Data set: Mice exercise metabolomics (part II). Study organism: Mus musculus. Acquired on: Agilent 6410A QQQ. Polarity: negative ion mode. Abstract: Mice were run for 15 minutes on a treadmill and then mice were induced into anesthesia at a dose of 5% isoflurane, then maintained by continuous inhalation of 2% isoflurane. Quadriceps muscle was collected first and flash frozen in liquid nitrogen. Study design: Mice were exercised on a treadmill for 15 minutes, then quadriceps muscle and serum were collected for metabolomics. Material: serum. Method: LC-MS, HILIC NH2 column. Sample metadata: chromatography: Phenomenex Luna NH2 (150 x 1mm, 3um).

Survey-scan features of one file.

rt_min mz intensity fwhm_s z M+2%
1.59 571.497 4.0e3 8 1 45
1.61 599.528 5.3e3 8 1 32
1.63 242.177 1.0e4 8 1 -
1.63 336.328 1.0e4 8 1 -
1.63 157.125 7.5e3 10 1 -
1.63 372.305 2.8e3 7 1 43
1.63 396.348 2.3e3 7 - -
1.64 402.314 7.5e3 7 1 40
1.64 59.016 5.3e3 8 - -
1.64 426.359 5.2e3 8 1 -
1.66 417.322 1.0e4 7 1 -
1.66 393.278 5.9e3 7 1 42
1.68 389.291 2.6e3 7 1 -
1.74 339.037 3.2e3 12 - -
1.76 331.109 3.1e3 11 - -
1.76 388.134 2.8e3 10 - -
1.78 345.092 5.8e3 9 1 43
1.81 247.044 2.9e4 12 1 37
1.83 325.022 5.9e3 11 1 -
1.83 274.054 5.3e3 11 1 42
1.83 141.019 2.5e3 21 - -
1.84 232.927 8.8e3 17 - -
1.86 154.949 2.8e3 35 - -
1.88 966.001 9.3e3 24 - -
1.89 599.529 1.7e4 16 1 41
1.89 571.497 1.1e4 14 1 46
1.89 402.315 7.5e3 18 - -
1.89 627.560 7.3e3 17 1 43
1.89 393.279 6.7e3 4 - -
1.89 197.809 5.4e3 39 - -
1.89 404.311 3.5e3 3 - -
1.89 621.320 3.1e3 20 1 53
1.89 372.304 2.8e3 4 - -
1.99 417.322 7.9e3 24 1 -
1.99 404.307 2.8e3 17 - -
1.99 389.292 2.5e3 29 1 -
1.99 396.347 2.4e3 19 1 13
2.01 157.124 7.7e3 34 - -
2.01 59.015 5.8e3 24 - -
2.03 336.328 3.7e4 14 1 4
2.03 242.177 9.2e3 21 1 -
2.03 283.265 8.3e3 24 1 -
2.03 426.359 5.6e3 23 1 -
2.04 563.553 2.5e3 15 1 -
2.04 403.317 2.4e3 21 - -
2.06 366.338 3.4e3 15 1 -
2.06 308.296 2.4e3 12 1 -
2.14 195.812 3.6e3 40 - -
2.38 115.076 2.8e3 26 - -
2.44 143.108 2.7e3 32 1 -
2.46 258.921 4.1e3 17 - -
2.46 330.919 2.7e3 16 - -
2.48 955.974 9.3e4 19 1 31
2.48 996.012 8.0e3 40 1 7
2.48 966.998 6.8e3 22 1 6
2.48 134.894 6.3e3 19 - -
2.48 982.994 4.0e3 19 1 -
2.48 136.892 2.5e3 16 - -
2.49 271.158 4.2e3 5 - -
2.51 235.181 1.1e4 8 1 -
2.51 393.097 6.8e3 5 - -
2.51 395.095 3.3e3 5 1 -
2.53 233.154 2.1e4 4 - -
2.53 357.120 4.3e3 6 1 -
2.58 119.036 8.1e3 22 - -
2.61 409.094 3.8e3 5 1 -
2.64 157.129 2.9e3 4 - -
2.74 158.057 5.2e3 10 1 -
2.78 287.054 3.2e3 17 - -
2.81 411.107 1.0e4 15 1 35
2.83 255.090 2.9e3 19 1 -
2.84 375.131 3.2e3 16 1 -
2.96 330.919 2.5e3 73 - -
3.03 249.037 5.2e3 46 - -
3.04 421.227 1.4e4 7 1 11
3.09 307.195 3.8e3 8 1 -
3.13 258.921 3.6e3 50 - -
3.16 293.179 6.5e3 8 1 9
3.26 367.357 3.2e3 8 1 -
3.26 339.199 3.1e3 8 1 -
3.29 265.148 9.4e3 9 1 -
3.29 172.036 2.3e3 16 - -
3.33 325.184 9.5e3 9 1 9
3.41 311.169 7.3e3 10 1 -
3.51 311.296 7.9e3 9 1 -
3.51 297.153 2.8e3 9 1 -
3.69 283.265 4.2e5 11 1 2
3.69 379.251 4.2e3 12 1 -
3.69 285.101 3.7e3 280 - -
3.71 134.048 1.4e4 23 - -
3.73 59.015 4.2e3 67 - -
3.73 312.044 2.9e3 57 - -
3.74 313.041 1.1e4 60 - -
3.74 101.025 3.2e3 50 - -
3.79 247.041 4.1e4 77 - -
3.81 269.249 7.1e3 12 1 -
3.81 89.025 2.6e3 45 - -
3.83 209.067 1.5e4 58 - -
3.86 427.127 6.3e3 38 1 -
3.86 193.055 2.9e3 271 1 -
3.88 245.044 9.8e4 58 1 -
3.88 241.073 1.7e4 17 1 -
3.88 119.036 1.4e4 62 - -
3.89 248.044 4.6e3 64 - -
3.91 251.096 3.2e3 14 - -
3.93 443.140 3.8e3 60 - -
3.94 255.234 2.0e5 13 1 2
3.96 429.125 4.4e3 60 1 -
3.98 391.018 4.3e3 60 - -
3.98 351.221 2.4e3 11 1 -
4.08 197.808 2.9e3 280 - -
4.11 241.218 3.9e3 18 1 -
4.13 248.973 9.1e3 201 - -
4.24 227.202 9.9e3 16 1 -
4.31 313.217 9.7e3 15 1 -
4.43 303.232 5.4e3 13 1 -
4.43 301.217 2.9e3 23 1 -
4.58 299.202 1.4e4 16 1 -
4.64 199.170 3.9e3 19 - -
4.74 207.070 1.2e4 280 - -
4.84 286.911 2.9e3 39 - -
4.96 249.038 6.5e3 233 1 -
5.01 181.016 3.3e3 18 - -
5.31 286.913 3.5e3 148 - -
5.34 171.140 3.2e3 65 - -
5.36 210.933 4.4e3 193 - -
5.38 232.925 4.8e3 147 - -
5.46 176.046 2.7e3 175 - -
5.71 157.124 6.3e3 44 - -
5.73 261.057 4.4e3 279 - -
5.74 377.086 2.5e3 71 - -
6.03 208.935 9.2e3 202 - -
6.06 312.909 2.4e3 172 - -
6.39 143.109 7.8e3 20 - -
6.89 175.044 1.6e4 278 1 -
6.89 195.812 2.3e3 172 - -
6.93 129.093 2.8e3 13 - -
7.08 966.001 7.0e3 280 - -
7.08 982.996 3.1e3 15 1 -
7.16 172.959 4.6e3 280 - -
7.33 980.017 8.5e4 280 1 -
7.33 955.972 5.7e4 135 1 33
7.33 996.012 8.4e3 42 - -
7.33 115.078 7.1e3 6 - -
7.34 978.981 1.5e4 4 - -
7.34 805.986 9.4e3 23 - -
7.48 285.102 3.3e3 156 - -
7.49 955.972 3.4e4 197 1 35
7.49 242.176 2.8e4 7 1 -
7.49 996.012 1.2e4 4 1 -
7.49 978.980 1.1e4 4 - -
7.49 119.035 6.8e3 4 - -
7.49 278.153 5.0e3 7 1 -
7.49 982.996 2.8e3 24 1 -
7.58 391.285 2.7e3 11 1 -
7.64 232.925 5.0e3 39 - -
7.64 115.077 2.3e3 46 - -
7.69 175.044 1.5e4 199 - -
7.73 255.234 6.8e3 282 1 -
7.76 157.124 2.8e3 257 1 -
7.81 283.265 3.5e3 282 - -
8.14 121.031 5.9e3 11 1 -
8.16 286.913 3.2e3 64 - -
8.51 193.055 2.3e3 105 - -
8.63 286.914 3.5e3 10 - -
8.89 248.973 7.6e3 282 - -
9.01 286.912 3.5e3 18 - -
9.11 286.914 3.6e3 8 - -
9.39 248.045 2.4e3 111 - -
9.41 258.922 5.0e3 18 - -
9.41 312.909 3.1e3 23 1 47
9.43 330.920 2.7e3 29 - -
9.44 247.042 1.8e4 189 - -
9.46 249.038 7.7e3 192 1 -
9.48 261.058 5.0e3 177 - -
9.59 195.812 2.4e3 88 - -
9.69 141.018 2.4e3 77 - -
9.96 137.037 4.8e3 11 - -
10.06 274.053 2.6e3 107 - -
10.28 437.087 4.6e3 11 1 -
10.44 128.037 8.0e3 9 - -
10.46 261.059 2.4e3 20 - -
10.54 172.959 5.3e3 193 - -
10.73 288.910 2.3e3 202 - -
10.91 176.984 2.3e3 62 - -
10.98 163.025 3.1e3 16 - -
11.03 92.929 3.3e3 94 - -
11.06 141.018 1.5e4 84 - -
11.18 94.926 2.3e3 77 - -
11.21 59.015 4.8e3 87 - -
11.41 249.039 3.6e3 16 - -
11.43 134.896 3.2e3 282 - -
11.66 154.948 2.4e3 282 - -
11.78 195.812 3.5e3 146 - -
11.81 160.843 2.3e3 92 - -
11.93 194.907 2.3e3 48 - -
12.04 232.925 9.4e3 68 - -
12.04 286.912 7.1e3 59 1 -
12.11 288.910 3.3e3 55 - -
12.13 208.935 1.3e4 282 - -
12.13 197.808 4.3e3 146 - -
12.14 980.016 7.9e4 283 1 5
12.14 966.001 1.0e4 160 1 -
12.14 210.933 6.0e3 232 - -
12.33 283.265 2.3e3 32 - -
12.36 255.234 4.5e3 92 - -
12.41 247.042 1.2e4 83 - -
12.44 175.044 7.4e3 105 - -
12.48 261.057 2.6e3 25 - -
12.61 249.038 5.3e3 79 - -
12.61 197.809 4.3e3 81 - -
12.64 261.058 2.6e3 46 - -
12.71 274.053 2.3e3 80 - -
12.74 248.973 5.3e3 119 - -
12.86 325.020 2.9e3 89 - -
12.89 154.948 2.8e3 66 - -
12.93 283.266 2.5e3 152 - -
12.94 195.812 3.9e3 78 - -
13.18 160.843 2.5e3 82 - -
13.18 199.806 2.3e3 81 - -
13.39 286.913 1.1e4 79 - -
13.39 233.926 2.8e3 35 - -
13.41 210.933 7.6e3 81 - -
13.43 232.926 1.6e4 78 - -
13.46 195.813 3.6e3 94 - -
13.48 288.910 5.7e3 79 - -
13.49 234.924 3.6e3 49 1 -
13.49 325.021 2.4e3 17 - -
13.61 576.031 2.0e4 10 1 41
13.63 540.055 2.0e5 10 1 5
13.63 662.102 7.8e4 10 1 6
13.63 720.060 1.7e4 11 1 42
13.63 698.079 1.0e4 10 1 37
13.63 562.036 8.6e3 10 1 6
13.63 684.084 3.4e3 10 1 -
13.88 233.926 3.3e3 20 - -
13.88 194.907 3.1e3 53 - -
13.96 698.079 4.6e3 11 1 42
13.98 249.038 3.6e3 96 1 -
14.03 175.046 7.3e3 107 - -
14.06 247.045 6.5e3 14 - -
14.11 208.939 1.8e4 14 - -
14.13 234.926 3.2e3 15 - -
14.14 210.933 7.9e3 10 - -
14.19 175.044 6.7e3 10 1 9
14.28 287.914 2.6e3 53 - -
14.33 207.072 3.8e3 50 - -
14.46 364.890 2.6e3 66 - -
14.49 160.842 2.3e3 9 - -
14.56 209.937 2.5e3 42 - -
14.58 162.841 2.3e3 74 - -
14.66 312.907 2.4e3 23 - -
14.71 233.927 4.0e3 111 - -
14.78 287.911 2.8e3 12 - -
14.81 286.913 1.5e4 47 - -
14.83 288.911 7.2e3 56 - -
14.83 197.810 4.7e3 110 - -
14.96 195.815 3.1e3 24 - -
14.98 162.842 2.5e3 54 - -
14.99 234.927 3.5e3 10 - -
15.01 234.924 4.0e3 122 - -
15.04 207.072 3.8e3 46 - -
15.13 248.974 4.7e3 72 - -
15.13 292.896 2.4e3 11 - -
15.16 195.812 3.6e3 31 - -
15.19 287.914 2.6e3 74 - -
15.23 232.927 2.2e4 98 - -
15.24 160.844 2.8e3 73 - -
15.28 258.923 3.4e3 107 - -
15.28 312.912 2.5e3 9 - -
15.29 364.891 2.8e3 71 - -
15.36 208.937 1.8e4 122 - -
15.36 286.915 1.6e4 50 - -
15.38 248.977 4.4e3 9 - -
15.39 288.912 7.6e3 62 - -
15.43 312.909 2.6e3 67 - -
15.43 199.807 2.6e3 98 - -
15.48 210.934 8.2e3 107 - -
15.49 247.043 3.9e3 13 1 -
15.49 336.900 2.8e3 77 - -
15.49 292.895 2.6e3 37 - -
15.51 207.072 3.9e3 13 - -
15.56 248.975 4.4e3 35 - -
15.64 134.896 4.3e3 113 - -
15.66 172.960 8.4e3 123 1 15
15.66 195.814 3.2e3 35 - -
15.69 154.950 4.0e3 47 - -
15.76 210.933 7.2e3 20 - -
15.76 255.235 3.9e3 20 - -
15.76 234.923 3.1e3 6 1 -
15.76 312.911 2.5e3 22 - -
15.79 286.913 1.4e4 20 - -
15.81 309.104 2.3e3 13 1 -
15.84 286.915 1.3e4 14 - -
15.86 232.926 2.0e4 20 - -
15.89 336.900 2.9e3 20 - -
15.93 175.045 7.1e3 20 - -
15.93 194.908 5.8e3 20 - -
15.93 134.896 4.1e3 20 - -
15.93 272.886 3.4e3 43 - -
15.94 288.911 6.1e3 10 - -
15.96 247.046 3.9e3 15 - -
15.96 258.924 3.2e3 17 - -
15.98 188.059 1.2e4 7 - -
15.98 197.809 3.5e3 10 - -
15.99 154.951 4.2e3 15 - -
16.01 207.071 4.1e3 20 - -
16.01 168.993 2.7e3 7 - -
16.01 288.972 2.3e3 11 - -
16.09 197.818 3.7e3 9 - -
16.11 134.904 3.7e3 9 - -
16.13 572.089 4.5e3 10 - -
16.14 117.035 2.7e4 7 1 -
16.14 73.044 3.8e3 7 - -
16.14 255.251 3.7e3 9 - -
16.16 117.029 2.7e4 9 - -
16.16 73.038 3.4e3 9 - -
16.18 236.009 3.5e3 9 - -
16.18 195.828 2.7e3 7 - -
16.19 133.031 1.7e5 9 1 1
16.19 115.020 3.6e4 9 1 -
16.19 137.044 2.9e4 9 - -
16.19 275.040 1.3e4 7 - -
16.19 119.036 8.8e3 12 - -
16.19 71.028 7.0e3 9 - -
16.19 175.061 6.9e3 9 - -
16.19 279.054 4.5e3 8 - -
16.19 274.045 3.5e3 7 - -
16.19 309.010 2.7e3 8 - -
16.21 133.025 1.7e5 7 1 1
16.24 237.005 1.5e4 9 - -
16.24 314.983 1.2e4 9 - -
16.24 197.826 3.4e3 8 - -
16.26 542.081 1.6e4 6 1 6
16.26 585.085 6.1e3 6 1 -
16.28 392.957 2.3e3 15 - -
16.33 171.012 9.4e4 7 1 -
16.33 401.030 4.2e4 6 1 -
16.33 343.025 2.2e4 7 - -
16.33 459.034 2.2e4 5 1 -
16.33 384.972 9.1e3 6 - -
16.33 248.985 7.9e3 7 - -
16.33 270.972 4.7e3 5 - -
16.33 78.964 2.9e3 8 - -
16.33 429.026 2.3e3 7 - -
16.34 96.974 1.3e4 11 - -
16.34 154.968 5.2e3 10 - -
16.34 212.968 4.0e3 7 1 -
16.34 371.019 3.1e3 5 - -
16.34 424.976 2.8e3 7 - -
16.38 431.042 1.4e4 7 1 5
16.38 489.045 9.7e3 6 1 -
16.39 265.047 1.4e4 9 - -
16.39 255.238 3.6e3 14 - -
16.39 414.979 2.5e3 11 1 -
16.39 134.898 2.3e3 37 - -
16.41 265.050 1.5e4 7 - -
16.41 519.057 1.2e4 5 1 -
16.41 316.988 4.2e3 8 1 47
16.41 337.005 3.4e3 8 - -
16.41 134.903 3.1e3 8 - -
16.41 414.984 2.9e3 7 1 -
16.41 525.077 2.4e3 5 - -
16.43 784.153 2.0e5 10 1 8
16.43 259.028 8.5e4 9 1 -
16.43 806.133 1.2e4 10 1 11
16.43 549.067 9.4e3 6 1 -
16.43 207.021 9.2e3 10 - -
16.43 391.578 9.1e3 8 2 -
16.43 388.973 7.2e3 7 1 -
16.43 310.995 5.1e3 10 - -
16.43 207.072 4.4e3 128 - -
16.43 579.076 4.1e3 6 - -
16.43 145.019 2.4e3 9 - -
16.43 1074.188 2.3e3 7 1 -
16.44 289.039 8.1e4 10 1 3
16.44 388.970 6.4e3 14 1 -
16.44 199.005 3.3e3 9 - -
16.44 346.997 3.0e3 10 - -
16.44 367.015 2.6e3 4 - -
16.44 247.047 2.5e3 12 - -
16.46 199.009 3.1e3 7 - -
16.48 356.995 8.8e3 6 1 -
16.48 782.136 3.0e3 10 1 -
16.49 387.007 7.7e3 7 - -
16.49 174.947 4.0e3 6 - -
16.49 330.906 2.8e3 6 - -
16.49 455.101 2.8e3 10 1 -
16.53 252.918 1.0e4 6 - -
16.53 348.912 3.8e3 10 - -
16.56 288.952 2.9e4 5 1 10
16.56 366.929 1.2e4 7 1 12
16.56 444.906 3.2e3 6 - -
16.56 270.941 3.1e3 6 1 -
16.58 198.958 5.1e3 10 1 -
16.58 365.931 2.8e3 8 - -
16.58 171.009 2.7e3 21 - -
16.64 232.927 1.7e4 13 - -
16.64 154.951 3.9e3 10 - -
16.66 210.937 6.5e3 9 - -
